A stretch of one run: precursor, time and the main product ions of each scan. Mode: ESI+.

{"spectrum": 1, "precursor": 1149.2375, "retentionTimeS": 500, "mass_to_charge": [136.0756,86.0963,185.1637,70.0660], "RelativeIntensity": [100,93,33,7]}

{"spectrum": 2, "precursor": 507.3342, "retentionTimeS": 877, "mass_to_charge": [104.1071,184.0732,124.9998,86.0968], "RelativeIntensity": [100,38,11,11]}

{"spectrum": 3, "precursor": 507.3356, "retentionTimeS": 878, "mass_to_charge": [104.1071,184.0734,86.0968,124.9999], "RelativeIntensity": [100,38,11,10]}

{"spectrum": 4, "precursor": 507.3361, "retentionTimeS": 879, "mass_to_charge": [104.1070,184.0732,86.0965,124.9999], "RelativeIntensity": [100,39,12,12]}

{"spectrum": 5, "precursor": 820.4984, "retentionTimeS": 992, "mass_to_charge": [184.0733,277.1798,820.4949,137.0598,249.1855,802.4863,617.4775,341.3052,231.1743,635.4875,351.2165,86.0967,111.0440,203.1795], "RelativeIntensity": [100,67,29,20,15,11,10,9,8,6,5,4,4,4]}

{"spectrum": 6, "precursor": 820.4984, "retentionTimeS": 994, "mass_to_charge": [184.0732,277.1794,820.4941,137.0595,249.1848,617.4766,802.4835,231.1741,341.3051,635.4863,351.2158,203.1793,364.2118,111.0443], "RelativeIntensity": [100,93,38,28,20,15,14,11,11,9,7,5,5,5]}

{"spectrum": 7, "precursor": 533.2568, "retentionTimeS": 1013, "mass_to_charge": [533.2521,515.2435,500.2203,471.2544,152.0572], "RelativeIntensity": [100,56,10,4,3]}

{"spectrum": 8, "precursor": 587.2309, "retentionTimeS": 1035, "mass_to_charge": [587.2269,483.2172,511.2124,527.2079,455.2220,543.2393,500.2198], "RelativeIntensity": [100,20,20,11,8,8,5]}

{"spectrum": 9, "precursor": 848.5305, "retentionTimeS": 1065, "mass_to_charge": [305.2111,184.0732,848.5270,137.0600,277.2165,830.5134,645.5085,663.5157,379.2482,231.2108,104.1070,193.1219], "RelativeIntensity": [100,65,50,32,23,18,15,11,6,4,3,3]}

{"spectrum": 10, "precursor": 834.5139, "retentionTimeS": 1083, "mass_to_charge": [184.0732,277.1801,834.5109,137.0601,249.1858,649.5017,617.4765,802.4852,231.1746,341.3054,111.0439,203.1798,86.0967,104.1076], "RelativeIntensity": [100,83,34,19,16,10,10,8,7,5,4,4,3,3]}

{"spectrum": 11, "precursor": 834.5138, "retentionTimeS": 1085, "mass_to_charge": [277.1795,184.0732,834.5090,137.0598,249.1848,617.4757,649.5040,802.4824,231.1745,341.3046,203.1803,104.1076,86.0971,138.0628], "RelativeIntensity": [100,99,44,23,18,13,12,11,10,5,4,4,3,2]}

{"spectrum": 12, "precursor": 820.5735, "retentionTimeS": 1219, "mass_to_charge": [104.1073,184.0733,820.5695,132.1022,818.6030], "RelativeIntensity": [100,91,90,35,8]}

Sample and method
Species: Orbicella faveolata
Mass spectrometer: impact II
Preparation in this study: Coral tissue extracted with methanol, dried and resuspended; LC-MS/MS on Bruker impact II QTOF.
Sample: material: coral tissue extract; time: Summer; health: healthy (SCTLD absent); setting: Sand
Data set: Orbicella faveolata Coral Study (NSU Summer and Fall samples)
